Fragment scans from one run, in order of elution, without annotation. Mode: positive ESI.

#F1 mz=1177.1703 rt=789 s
mz: 558.9732 1087.0157 1103.0502 1145.1440 1153.8877 1171.4850 1173.2911 1174.1671 1177.1711
Rel. Int.: 0.7 2.0 0.5 0.5 2.0 2.0 2.0 2.0 100.0

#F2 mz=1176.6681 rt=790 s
mz: 1005.2493 1011.5807 1111.2112 1168.2472 1169.1234 1169.2367 1171.6547 1173.2993 1173.8621 1176.6678
Rel. Int.: 0.8 2.2 1.6 1.7 2.2 0.5 1.7 1.2 2.2 100.0

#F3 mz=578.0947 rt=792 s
mz: 146.0938 166.0902 243.1538 265.1647 276.1628 375.2231 397.2343 457.5241 496.5581 534.3295 545.7886 573.0760 575.4625 578.0933
Rel. Int.: 3.5 4.2 4.4 8.3 2.6 3.7 2.3 2.7 3.4 2.4 4.6 2.4 4.6 100.0

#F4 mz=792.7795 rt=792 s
mz: 91.0728 636.3132 729.2408 747.4251 779.4334 784.5198 786.0202 787.2760 788.1290 789.1443 789.7275 790.1165 790.9503 792.7777
Rel. Int.: 2.9 1.8 2.7 2.7 2.8 2.8 2.8 2.2 2.8 2.8 2.8 2.1 2.8 100.0

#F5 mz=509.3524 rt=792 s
mz: 266.1716 267.1776 470.3816 472.5730 477.8934 488.4399 491.0632 491.0967 500.0869 501.2327 509.3496
Rel. Int.: 69.4 1.3 1.4 1.4 0.8 2.6 0.9 2.3 3.1 3.5 100.0

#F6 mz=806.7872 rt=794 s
mz: 663.0482 673.1817 706.0912 728.8282 792.1482 800.7303 802.1079 802.6252 802.8779 803.9872 804.3110 804.4227 805.0043 806.7858
Rel. Int.: 2.6 1.7 2.6 2.6 3.1 1.6 2.7 2.6 2.0 2.6 2.8 2.8 2.6 100.0

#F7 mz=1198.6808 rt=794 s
mz: 600.0577 1054.6022 1069.2759 1127.9611 1186.0396 1186.1085 1192.0590 1192.1625 1192.2224 1196.7025 1197.1106 1198.6814
Rel. Int.: 0.5 3.8 1.9 1.0 2.6 1.0 1.4 0.5 0.6 0.5 5.0 100.0

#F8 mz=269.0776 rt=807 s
mz: 55.0538 57.0312 69.0304 83.0823 84.9602 171.1359 190.9430 192.9373 204.8869 218.9312 233.1395 237.1056 237.1437 269.0786
Rel. Int.: 49.2 33.9 28.6 84.3 49.7 25.8 54.4 65.7 72.2 28.9 53.5 25.1 24.5 100.0

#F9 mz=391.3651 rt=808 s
mz: 57.0703 82.9463 137.0976 149.0240 163.0723 193.0822 218.0158 257.1151 291.9448 320.0228 328.0688 338.0274 373.1595 391.3664
Rel. Int.: 8.5 8.7 9.1 23.3 10.2 17.6 10.8 7.6 10.0 10.6 12.7 12.6 8.4 100.0

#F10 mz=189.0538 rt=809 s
mz: 56.9627 57.0693 70.9778 84.9594 86.9733 112.8932 130.8855 133.1030 136.1182 138.9629 142.9469 144.9986 148.9450 157.9649
Rel. Int.: 67.8 97.9 32.0 100.0 70.8 41.7 35.1 48.4 52.8 33.9 22.0 28.0 31.5 59.5

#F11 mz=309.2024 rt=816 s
mz: 84.9599 99.1182 159.0726 172.9276 217.0351 221.1142 255.1731 255.2150 263.0436 264.0398 267.8812 277.1403 291.0382 309.2009
Rel. Int.: 10.7 12.6 10.6 18.8 15.9 13.2 18.0 16.9 49.0 13.8 13.5 10.7 16.4 100.0

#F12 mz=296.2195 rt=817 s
mz: 60.0839 206.8904 251.0956 261.1634 263.9137 264.8958 265.0125 265.0789 276.0063 278.1775 278.9797 279.9229 287.9888 296.2201
Rel. Int.: 5.6 5.7 5.9 8.8 3.7 3.3 3.4 3.3 4.0 3.9 5.7 6.8 7.5 100.0

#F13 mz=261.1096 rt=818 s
mz: 61.0802 83.0841 86.0943 88.0731 104.0601 158.0714 200.9372 207.1747 210.9313 214.9453 217.1435 219.1776 243.1852 261.1075
Rel. Int.: 62.6 30.1 42.5 30.8 34.9 56.8 42.2 23.9 100.0 89.8 57.3 26.6 68.5 44.0

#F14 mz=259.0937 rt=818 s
mz: 56.9633 62.9815 84.9588 194.8626 194.9367 194.9719 196.1707 196.9423 208.0300 208.9247 222.9444 227.1017 240.9616 259.0955
Rel. Int.: 75.8 32.9 30.7 31.9 100.0 29.8 40.6 26.2 68.9 54.9 66.6 33.6 40.6 39.5

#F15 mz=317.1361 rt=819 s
mz: 144.9243 189.0858 235.1171 237.1835 252.9702 256.2652 265.0289 266.9474 267.0616 274.2701 281.2620 282.2566 299.2726 317.1342
Rel. Int.: 5.5 5.5 5.5 7.7 6.8 20.5 8.3 7.7 6.1 25.7 100.0 7.0 7.7 31.4

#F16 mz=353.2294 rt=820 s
mz: 68.0430 216.9195 226.9506 297.2847 305.0098 320.9325 321.0624 321.1928 322.0665 322.1270 334.8362 335.2140 336.9458 353.2282
Rel. Int.: 5.0 2.1 6.6 1.7 4.3 18.0 9.4 2.8 13.1 0.6 2.9 13.1 11.8 100.0

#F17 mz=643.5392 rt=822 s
mz: 57.0684 274.2721 275.2711 281.2592 282.2596 283.2617 300.2699 326.2654 327.2688 369.2782 370.2732 607.5181 608.5266 625.5264
Rel. Int.: 13.3 47.1 9.1 11.6 100.0 17.6 9.7 33.4 6.0 9.3 77.0 70.1 11.2 7.3

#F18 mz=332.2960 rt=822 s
mz: 72.0805 88.0764 114.0698 151.0694 256.2622 274.2712 282.2589 283.2368 283.2594 296.2466 300.2695 300.2947 314.2814 332.2961
Rel. Int.: 8.9 7.9 9.9 3.5 25.8 5.6 100.0 3.9 3.6 7.2 4.1 3.4 6.0 81.5

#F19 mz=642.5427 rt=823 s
mz: 274.2727 281.2627 344.2732 580.5320 581.5211 606.5145 624.1298 624.5298 625.5269 625.5718 628.3221 632.2035 632.2264 642.5424
Rel. Int.: 3.2 1.0 0.7 0.6 4.2 4.7 0.6 10.7 2.0 0.8 0.7 2.3 0.9 100.0

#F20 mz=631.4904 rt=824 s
mz: 79.0503 106.0824 185.0942 297.2589 312.2204 358.2249 359.2286 390.1014 419.2649 473.1018 573.1595 585.4842 586.4901 613.4638
Rel. Int.: 2.4 1.7 1.6 2.5 25.0 100.0 5.2 3.3 2.7 2.1 1.7 15.2 5.2 2.5

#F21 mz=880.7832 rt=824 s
mz: 83.0457 87.0425 281.2649 282.2581 283.2621 296.2551 580.5233 581.5243 582.5279 598.3203 607.5148 862.7708 863.7661 880.7814
Rel. Int.: 4.1 6.3 6.2 100.0 12.2 5.2 4.5 36.0 5.1 4.5 5.6 15.8 6.5 22.0

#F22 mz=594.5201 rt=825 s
mz: 157.1199 294.8681 296.2537 296.3380 321.1311 321.2537 322.2507 322.6573 415.2509 441.2678 563.0630 576.5059 577.5078 594.5187
Rel. Int.: 3.6 3.2 17.9 0.7 3.9 12.5 8.0 1.4 1.6 1.3 2.5 11.7 7.6 100.0

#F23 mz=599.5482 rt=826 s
mz: 57.0674 81.0324 114.0714 256.2576 281.2633 282.2592 283.2637 300.2816 301.2712 326.2855 327.2892 581.5209 599.5498
Rel. Int.: 1.2 1.5 1.8 1.2 2.3 100.0 7.0 5.9 2.5 32.8 2.6 1.5 51.8

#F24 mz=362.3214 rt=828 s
mz: 57.0708 89.0606 102.0917 132.1012 172.1150 212.2384 256.2631 257.2693 282.2603 300.2874 301.2910 326.2877 344.2965 362.3258
Rel. Int.: 2.5 0.8 1.0 2.0 0.9 1.7 16.6 1.9 1.8 24.9 1.8 2.5 10.3 100.0

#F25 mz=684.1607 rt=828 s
mz: 87.0433 177.0864 188.1014 340.2844 498.1497 521.1382 522.1424 535.1606 549.3271 550.1724 594.1661 595.1736 638.1533 639.1550
Rel. Int.: 2.3 2.0 3.4 2.0 4.5 16.7 4.4 2.0 2.6 2.4 43.4 6.5 100.0 16.8

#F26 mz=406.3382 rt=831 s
mz: 58.0647 89.0397 121.0994 191.1267 212.2365 256.2631 257.2631 300.2881 326.2771 344.3095 345.2997 388.1819 388.3142 406.3430
Rel. Int.: 1.3 1.3 1.3 1.6 1.6 13.2 1.1 36.6 1.9 11.8 1.8 1.2 4.2 100.0

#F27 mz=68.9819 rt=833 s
mz: 69.0456 69.0753
Rel. Int.: 100.0 4.6

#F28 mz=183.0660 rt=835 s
mz: 56.9636 67.0521 79.0520 80.9994 83.0179 98.9841 108.9589 109.0323 109.0611 111.0462 123.0422 137.0601 138.0617 183.0673
Rel. Int.: 7.3 10.6 16.3 7.3 9.0 12.5 8.4 46.8 16.2 11.6 100.0 94.2 19.5 40.0

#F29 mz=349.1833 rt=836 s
mz: 57.0684 169.0110 205.0345 219.0475 239.1254 242.0734 243.0825 255.1547 261.0937 271.1503 299.1495 299.2538 317.1589 349.1782
Rel. Int.: 28.4 16.4 18.3 25.9 23.3 19.9 34.7 35.8 18.5 24.6 31.8 30.2 100.0 49.0

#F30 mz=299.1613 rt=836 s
mz: 80.9500 111.0772 123.0814 137.0585 152.9873 205.1580 209.1754 225.0669 234.9262 235.1622 236.9244 238.2192 249.9067 251.0628
Rel. Int.: 65.3 78.5 44.3 29.2 73.7 24.5 100.0 24.8 26.5 37.3 63.3 94.3 35.9 34.7

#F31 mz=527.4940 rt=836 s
mz: 163.1470 230.2462 242.2491 243.2450 254.2312 256.2459 272.2566 280.2461 282.2595 298.2561 316.2638 317.2632 484.3250 527.4944
Rel. Int.: 4.4 4.2 43.3 3.4 6.7 4.2 9.8 6.6 40.1 40.4 85.6 2.9 4.8 100.0

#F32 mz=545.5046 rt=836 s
mz: 212.2365 230.2465 268.2412 280.2384 282.2578 297.2599 298.2292 298.2545 299.2592 315.2643 316.2645 317.2658 523.2922 527.4927
Rel. Int.: 1.9 5.6 1.9 1.9 4.3 3.9 2.5 54.7 3.0 2.5 100.0 4.9 2.0 16.9

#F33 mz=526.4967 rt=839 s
mz: 230.2439 258.2748 391.4266 479.8415 494.8815 495.2281 507.2376 508.0744 509.0213 509.1441 509.2637 512.8209 515.5795 526.4961
Rel. Int.: 17.9 8.3 2.9 8.8 4.6 3.1 8.7 2.7 2.8 2.7 5.7 2.8 4.0 100.0

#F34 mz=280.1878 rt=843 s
mz: 69.0706 82.9413 84.9569 106.9770 133.1018 138.0856 188.9113 207.0590 230.9071 230.9543 234.1501 234.8953 247.9665 280.1868
Rel. Int.: 18.6 10.5 17.7 12.1 15.5 24.9 16.8 11.1 10.8 13.6 24.8 13.7 13.2 100.0

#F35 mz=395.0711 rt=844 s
mz: 57.0679 80.9471 186.2206 207.0625 209.0772 212.2310 215.0340 222.1006 231.0659 231.1659 241.1086 307.1880 307.2183 321.0722
Rel. Int.: 60.4 100.0 54.3 68.8 56.8 62.0 74.9 41.7 51.8 41.9 48.2 51.4 68.6 41.5

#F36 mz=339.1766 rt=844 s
mz: 57.0697 69.0707 80.9464 105.0727 112.1180 171.1360 190.0058 237.0940 279.1924 288.9447 290.2154 300.8397 307.1823 339.1775
Rel. Int.: 4.4 7.7 4.0 3.9 5.3 4.6 11.0 5.3 7.0 4.8 4.5 3.9 6.6 100.0

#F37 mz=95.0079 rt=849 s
mz: 75.0003 77.0367 77.1005 92.9922 93.0451 95.0075
Rel. Int.: 2.5 17.7 2.0 20.7 0.8 100.0

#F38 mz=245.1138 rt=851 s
mz: 62.0579 70.0679 84.9598 85.1010 123.0810 153.0044 182.9865 183.0127 194.9560 195.0846 213.1162 215.0368 228.0857 245.1137
Rel. Int.: 14.2 15.5 30.9 32.7 19.2 54.7 28.7 94.2 49.4 11.7 19.4 35.0 24.3 100.0

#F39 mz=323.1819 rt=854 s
mz: 57.0678 60.0798 235.0447 264.1069 266.9918 267.0848 290.9212 291.0538 291.1064 291.1540 291.1879 291.9482 314.3494 323.1820
Rel. Int.: 4.3 2.3 2.9 5.4 8.1 3.9 6.3 7.0 11.3 4.4 2.9 3.9 6.5 100.0

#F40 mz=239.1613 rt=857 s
mz: 56.9640 57.0714 89.0567 105.0332 142.9815 163.0752 163.1127 167.1455 174.9850 188.9418 206.9513 221.1271 222.0059 239.1587
Rel. Int.: 24.5 51.4 28.7 44.4 19.6 74.7 53.4 21.3 16.1 21.3 40.5 22.2 15.6 100.0

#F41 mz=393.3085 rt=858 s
mz: 130.0606 138.1050 160.9151 257.1863 266.2495 267.2544 267.9204 311.1512 357.2908 363.0027 363.1788 375.3006 376.2985 393.3122
Rel. Int.: 4.8 4.4 4.9 5.5 33.1 8.8 3.6 3.6 5.3 3.6 4.4 70.3 3.4 100.0

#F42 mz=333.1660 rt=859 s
mz: 151.0973 155.1011 171.1483 190.1219 223.0599 299.0609 300.8912 301.1314 302.1339 307.3825 315.1874 316.1210 316.2599 333.1657
Rel. Int.: 2.2 1.5 1.3 2.4 1.6 1.8 2.7 48.4 3.0 2.4 1.7 2.3 1.3 100.0

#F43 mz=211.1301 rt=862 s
mz: 84.9593 123.1130 133.1058 135.1141 141.0669 154.0711 169.1023 175.1459 178.9574 183.0302 190.8042 193.0718 193.1888
Rel. Int.: 59.6 75.2 75.1 30.9 61.6 24.2 40.4 81.5 80.5 64.7 9.4 12.8 100.0

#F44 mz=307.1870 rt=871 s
mz: 57.0706 75.0415 109.0656 149.0554 153.9217 159.1126 173.0172 173.8702 231.0591 242.9307 258.9949 261.0808 275.1075 307.1878
Rel. Int.: 16.9 22.9 15.4 12.4 9.8 9.5 16.6 15.3 9.3 11.6 17.8 14.1 11.7 100.0

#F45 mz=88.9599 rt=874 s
mz: 57.0695 60.9869 78.9970 79.0129 84.9598
Rel. Int.: 100.0 42.3 64.3 15.1 24.0

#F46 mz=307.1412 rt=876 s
mz: 59.0472 69.0298 83.0198 118.0215 142.9441 160.9929 174.9155 205.1595 210.9879 244.9759 253.0335 256.9122 289.1703 307.1437
Rel. Int.: 12.1 29.6 14.4 17.2 17.5 13.5 12.2 12.6 23.0 11.7 18.5 10.3 16.5 100.0

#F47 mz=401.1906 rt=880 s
mz: 81.0181 94.0253 108.0400 123.0643 151.0967 164.1038 165.1081 178.1201 180.0969 192.1326 221.1736 236.1621 285.1360 401.1921
Rel. Int.: 79.9 3.7 8.2 4.0 3.7 17.9 4.8 10.4 5.3 4.8 100.0 18.5 17.8 18.6

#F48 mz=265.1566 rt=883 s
mz: 56.9627 94.0710 133.0859 165.0552 184.0299 187.0356 214.9179 231.1030 233.1080 247.1295
Rel. Int.: 10.4 22.3 17.6 8.5 10.5 65.4 8.4 100.0 4.6 37.8

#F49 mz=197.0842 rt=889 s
mz: 68.9984 80.9994 95.0144 97.0327 107.0151 123.0486 125.0607 141.0670 147.0006 147.0490 151.0807 179.0241 179.0482 197.0847
Rel. Int.: 4.7 5.1 7.0 21.1 5.5 13.6 6.8 7.7 9.0 5.7 7.5 6.0 6.2 100.0

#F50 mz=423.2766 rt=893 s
mz: 130.1610 171.1135 196.9669 197.0531 197.0850 291.0472 297.1740 315.9173 323.1841 355.8168 374.8100 385.2320 405.2724 423.2742
Rel. Int.: 9.3 8.4 7.1 6.2 100.0 8.0 65.8 8.2 20.4 8.6 8.0 7.8 7.7 21.3

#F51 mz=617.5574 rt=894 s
mz: 82.9471 89.0581 124.0816 133.0829 144.0776 166.0888 178.1160 215.0259 237.0764 249.1811 391.3639 392.3675 523.0401 600.8689
Rel. Int.: 4.8 9.9 4.6 8.1 6.0 5.9 7.0 6.2 4.5 20.3 100.0 14.1 7.7 6.7

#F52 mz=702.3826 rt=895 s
mz: 133.0906 288.2508 392.3684 401.8659 473.1406 477.0777 669.6378 675.2734 679.2442 680.0499 680.6849 685.1613 697.9111 702.3817
Rel. Int.: 2.5 2.5 1.9 1.7 1.9 3.7 4.7 2.5 1.4 3.2 2.1 2.0 3.5 100.0

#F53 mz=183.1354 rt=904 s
mz: 57.0674 71.0454 83.0166 88.9545 108.9594 118.9614 121.0017 123.0059 136.9745 137.1408 138.0914 152.1044 152.9951 183.1321
Rel. Int.: 33.4 10.1 22.1 45.4 100.0 37.8 25.6 53.0 22.0 11.2 83.7 11.8 46.2 43.2

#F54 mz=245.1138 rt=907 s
mz: 56.9636 74.9293 105.0693 127.0142 134.8960 136.1174 140.9151 147.0778 180.9550 181.1076 183.0139 183.1120 188.9415 199.0039
Rel. Int.: 46.5 73.1 89.3 17.8 19.0 39.3 18.2 12.3 54.7 26.7 100.0 38.1 33.1 50.2

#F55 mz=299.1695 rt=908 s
mz: 92.0516 138.9305 159.0815 168.0768 183.0906 184.0916 210.0797 211.0862 212.0908 229.0937 253.1311 268.2591
Rel. Int.: 1.8 2.4 1.2 2.2 40.9 1.1 7.7 100.0 5.0 3.0 12.0 4.3

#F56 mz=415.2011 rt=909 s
mz: 57.0682 85.1004 91.0532 119.0845 129.9540 160.9886 185.1113 214.2551 315.1257 351.1281 357.1470 367.3141 369.3799 370.3836
Rel. Int.: 3.9 3.8 3.0 100.0 3.1 5.2 4.0 3.0 3.8 21.2 9.7 3.1 11.2 13.5

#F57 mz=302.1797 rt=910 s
mz: 57.0670 74.0562 85.1048 88.0732 120.0623 123.1151 171.1369 225.0714 231.0961 252.9061 253.1057 256.2614 284.2900 302.1800
Rel. Int.: 6.6 6.8 19.0 12.5 5.6 14.4 8.1 4.9 4.8 6.0 7.4 30.6 8.5 100.0

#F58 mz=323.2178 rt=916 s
mz: 84.9607 218.0883 221.1091 259.0960 275.0781 289.9360 290.9223 291.0518 291.1922 291.9276 305.1713 321.1717 323.2174
Rel. Int.: 1.7 1.8 2.7 1.4 0.5 1.4 3.2 2.4 9.5 1.6 3.3 1.4 100.0

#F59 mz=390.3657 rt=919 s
mz: 167.0310 256.2603 279.1571 322.2292 351.0757 358.8723 359.1204 359.1537 360.8940 373.1079 373.1758 373.3056 375.0239 390.3689
Rel. Int.: 3.5 14.4 4.8 3.1 4.3 1.8 2.3 2.4 1.2 2.0 5.1 2.7 6.8 100.0

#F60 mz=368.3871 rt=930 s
mz: 199.1329 319.0291 333.2275 335.8322 336.1624 336.2062 336.9008 337.1693 350.2682 350.2883 351.1231 352.1560 353.0804 368.3875
Rel. Int.: 0.9 2.2 1.4 1.6 0.9 1.7 1.7 1.6 1.1 2.0 1.2 1.3 1.1 100.0

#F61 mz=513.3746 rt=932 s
mz: 133.0834 147.0788 206.0864 283.1354 368.0808 391.0761 425.0599 445.1145 447.2409 461.2702 474.4969 482.4694 507.2617 513.3755
Rel. Int.: 100.0 46.8 36.8 46.1 52.3 36.4 52.6 42.2 75.4 36.0 40.0 49.4 39.4 74.0

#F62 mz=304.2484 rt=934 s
mz: 75.0403 85.0028 97.0976 105.0334 111.1149 135.0817 146.9671 227.1956 242.9794 243.0631 258.8945 272.8077 272.9905 283.9297
Rel. Int.: 77.1 51.1 38.1 52.2 100.0 61.6 53.6 54.7 93.2 51.9 42.8 69.7 61.0 63.9

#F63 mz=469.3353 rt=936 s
mz: 58.0646 59.0674 89.0609 136.9289 212.2351 249.2058 269.1077 284.1779 289.0264 302.1585 330.1726 393.2174 451.4001 469.3286
Rel. Int.: 5.2 5.0 7.8 3.8 4.3 4.1 5.3 3.8 4.9 3.3 6.8 3.5 3.7 100.0

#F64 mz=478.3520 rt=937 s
mz: 55.0538 56.0584 57.0706 71.0849 119.0855 135.0810 149.0239 193.0452 235.1659 249.1129 256.2631 257.2662 378.9028 478.3499
Rel. Int.: 1.3 1.7 1.3 1.4 2.6 2.4 12.8 3.8 1.4 6.3 100.0 5.3 1.3 33.3

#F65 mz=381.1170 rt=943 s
mz: 88.9757 91.0541 111.0409 140.0790 163.1447 173.1328 236.9978 309.9037 325.0864 348.9744 349.1257 349.2354 349.2649 363.1998
Rel. Int.: 6.0 100.0 8.2 6.3 6.3 4.9 4.1 7.2 5.0 5.8 5.5 10.4 6.2 4.9

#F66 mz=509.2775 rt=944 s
mz: 301.1398 307.1978 337.2703 371.2261 467.8727 477.0831 477.8630 478.0597 478.0879 488.2390 491.1685 503.6814 505.0395 509.2771
Rel. Int.: 3.5 1.3 2.1 1.4 2.0 3.8 0.9 2.7 0.9 4.0 1.8 3.6 2.7 100.0

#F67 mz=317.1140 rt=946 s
mz: 58.0722 84.9560 96.0865 137.0967 151.1135 202.9625 221.1387 239.1300 239.2096 255.0807 255.9282 285.1649 297.1387 300.2899
Rel. Int.: 34.7 16.9 20.0 42.0 16.4 55.6 15.7 100.0 8.9 18.2 40.4 42.9 17.2 47.2

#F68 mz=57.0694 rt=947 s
mz: 56.9398 56.9638 57.0676
Rel. Int.: 31.4 100.0 13.2

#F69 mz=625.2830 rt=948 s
mz: 80.9469 122.0669 173.0087 216.9982 229.0000 235.0086 291.0696 292.0721 347.1332 347.7068 348.1353 414.6727 505.2525 597.2418
Rel. Int.: 3.0 4.2 3.0 19.6 3.1 17.2 59.3 4.2 100.0 2.8 15.9 3.6 4.5 3.6

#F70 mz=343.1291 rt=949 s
mz: 57.0694 80.9448 149.0222 154.1212 204.0794 204.9797 212.9942 224.0725 231.0031 240.2295 241.2357 277.2171 293.2212 311.1519
Rel. Int.: 22.5 5.4 13.8 3.6 5.1 3.6 64.8 3.6 100.0 7.6 2.3 3.9 3.4 3.0

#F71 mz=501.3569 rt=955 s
mz: 57.0712 58.0416 147.0800 171.1000 235.0812 270.1748 283.2781 301.1394 302.1430 303.1550 344.9984 371.2406 395.1478 427.1154
Rel. Int.: 9.9 16.6 14.4 16.0 9.0 10.9 7.4 100.0 86.5 10.6 8.7 11.1 7.9 9.3

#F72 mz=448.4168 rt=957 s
mz: 57.0682 71.0857 81.0723 97.0056 107.0666 147.0197 219.1736 220.1768 230.2465 253.1933 353.1215 388.1568 398.3426 399.3420
Rel. Int.: 6.9 9.3 4.3 4.1 2.6 2.6 100.0 4.3 38.5 2.7 3.5 3.9 3.3 4.6

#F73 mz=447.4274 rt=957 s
mz: 71.0850 141.1589 149.0224 230.2465 289.1759 351.1231 383.1527 387.2741 397.1542 415.1992 429.1910 433.1825 438.2987 447.4269
Rel. Int.: 3.0 2.1 1.7 3.0 1.7 1.8 3.6 1.3 1.2 2.2 1.5 1.3 1.2 100.0

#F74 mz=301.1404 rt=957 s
mz: 58.0620 97.0974 156.1383 283.1600 301.1419
Rel. Int.: 11.3 11.1 23.6 16.6 100.0

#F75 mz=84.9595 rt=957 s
mz: 56.9424 56.9633 84.9595
Rel. Int.: 28.7 16.1 100.0

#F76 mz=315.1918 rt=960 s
mz: 69.0726 88.9747 96.9335 155.1405 187.1110 187.8452 189.0102 199.1122 213.1246 227.1447 228.9129 269.1911 273.1490 315.1944
Rel. Int.: 4.3 5.7 6.2 7.0 100.0 4.3 3.9 6.6 4.5 6.4 4.8 22.5 4.3 56.0

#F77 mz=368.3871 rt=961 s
mz: 238.1761 267.0850 287.0003 301.1388 303.1813 304.7892 319.0321 320.0323 322.2054 337.1335 344.1205 350.3103 357.9110 368.3867
Rel. Int.: 1.8 1.1 1.9 2.9 1.3 0.9 14.0 2.1 0.9 4.1 1.0 1.4 2.9 100.0

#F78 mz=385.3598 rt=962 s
mz: 158.1862 172.1135 281.2095 297.1001 321.2122 329.2888 352.8722 352.9513 353.2136 353.2501 365.9219 366.8808 367.2211 385.3584
Rel. Int.: 2.8 1.8 1.9 2.4 1.8 3.1 2.1 2.1 2.7 1.7 2.1 2.4 3.1 100.0

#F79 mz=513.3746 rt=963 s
mz: 58.9596 83.0834 87.0391 133.0828 171.1712 177.1171 215.1460 242.2806 269.1246 343.2510 454.2013 481.3314 504.6514 513.3716
Rel. Int.: 27.3 25.5 32.4 54.9 34.6 26.0 28.1 22.6 28.6 32.4 26.1 20.4 36.0 100.0

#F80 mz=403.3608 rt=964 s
mz: 57.0681 78.9856 133.0852 137.0777 158.1048 233.1487 247.1470 257.0706 266.0663 266.9974 283.2603 284.2654 385.3659 403.3618
Rel. Int.: 16.4 4.3 5.6 5.7 7.6 5.8 5.2 4.6 6.1 8.0 14.8 100.0 5.5 27.7

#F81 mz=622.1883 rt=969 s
mz: 71.0830 73.0608 86.0976 133.0809 199.0773 210.1167 292.1895 425.4385 447.4258 465.2634 515.3619 562.3335 576.2512 600.9844
Rel. Int.: 32.5 46.2 31.8 100.0 64.9 29.2 34.7 35.1 36.7 35.8 36.4 33.8 31.4 66.6

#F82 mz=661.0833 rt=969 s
mz: 73.0282 87.0413 133.0304 149.8879 184.0448 193.0495 221.1518 285.9561 327.2259 447.4251 589.0607 633.0952 633.1606 661.0829
Rel. Int.: 4.3 2.8 2.1 2.5 2.1 16.3 2.5 1.8 2.5 2.3 6.2 5.6 1.9 100.0

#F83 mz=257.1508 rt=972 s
mz: 71.0834 97.0978 110.9579 117.0361 121.0978 125.1295 173.0631 193.9419 197.1837 207.1771 213.9726 226.1257 237.0998 240.1106
Rel. Int.: 27.5 49.0 92.8 28.8 43.4 38.9 100.0 34.4 29.4 72.7 31.4 26.1 41.2 31.9

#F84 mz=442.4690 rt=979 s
mz: 58.0654 85.0472 97.0981 103.0563 111.1141 130.1563 186.2195 263.1259 300.2758 329.2843 397.4135 398.4172 410.3391 424.4355
Rel. Int.: 6.6 4.5 4.2 12.0 4.3 7.4 5.4 9.1 4.6 5.9 100.0 15.7 4.1 6.3

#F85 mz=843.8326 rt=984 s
mz: 325.3243 397.4171 416.3776 419.2817 419.3952 420.1721 420.7218 447.4268 448.4291 565.4077 674.3904 793.3320 843.8298
Rel. Int.: 1.2 1.8 0.9 1.1 3.4 0.5 1.2 10.7 1.8 0.9 1.5 0.6 100.0

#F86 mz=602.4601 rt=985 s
mz: 178.1594 317.2057 348.0970 374.7630 395.2242 422.7913 455.3354 456.3369 546.3958 585.4453 586.9865 593.8124 598.0948 602.4598
Rel. Int.: 2.2 5.2 1.3 1.3 1.1 0.9 25.6 2.1 1.1 1.1 1.2 1.0 1.6 100.0

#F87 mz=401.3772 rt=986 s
mz: 133.0991 278.2220 346.3032 352.2462 366.2613 368.8532 368.9293 369.2299 369.3582 370.2157 383.2102 383.2928 385.2362 401.3786
Rel. Int.: 2.3 1.3 0.9 2.3 1.4 0.9 0.7 1.9 4.3 0.8 0.9 1.9 0.6 100.0

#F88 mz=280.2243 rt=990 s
mz: 55.0518 57.0698 88.9774 95.0840 135.1129 149.0317 150.0272 160.9595 185.8894 201.1619 207.1707 219.0587 222.1272 280.2213
Rel. Int.: 25.7 25.0 17.8 23.7 18.0 7.1 16.0 18.0 12.4 10.1 17.7 4.7 7.6 100.0

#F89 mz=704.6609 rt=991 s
mz: 59.0487 89.0588 163.0185 165.1290 250.1761 280.2235 280.2725 308.2159 357.0617 426.4448 447.4262 448.4299 477.3770 529.8593
Rel. Int.: 2.7 5.2 2.8 2.4 3.8 100.0 2.5 3.1 3.0 3.1 92.8 20.5 2.8 2.9

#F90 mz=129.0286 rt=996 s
mz: 84.9584 97.0022 100.9317 101.0095 109.0248 129.0291
Rel. Int.: 1.5 24.8 12.0 4.0 7.0 100.0

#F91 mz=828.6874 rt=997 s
mz: 270.3146 301.1310 321.2369 399.1656 404.3201 419.3226 426.8222 596.3370 782.5430 797.2926 797.5190 810.8005 812.5049 828.6879
Rel. Int.: 1.0 2.5 2.0 3.3 1.0 0.6 0.7 0.6 0.7 3.2 1.2 0.7 0.9 100.0

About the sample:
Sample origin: Mus musculus
Instrument: 6545 Q-TOF LC/MS
Study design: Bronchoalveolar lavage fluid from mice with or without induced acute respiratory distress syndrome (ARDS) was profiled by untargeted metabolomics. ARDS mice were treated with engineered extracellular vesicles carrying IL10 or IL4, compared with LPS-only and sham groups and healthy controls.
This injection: treatment: sham (no EV treatment); health: ARDS model; material: bronchoalveolar lavage fluid; extract: chloroform-methanol-water (1:3:1); latitude and longitude as deposited: 40.00 N, 83.02 W
Data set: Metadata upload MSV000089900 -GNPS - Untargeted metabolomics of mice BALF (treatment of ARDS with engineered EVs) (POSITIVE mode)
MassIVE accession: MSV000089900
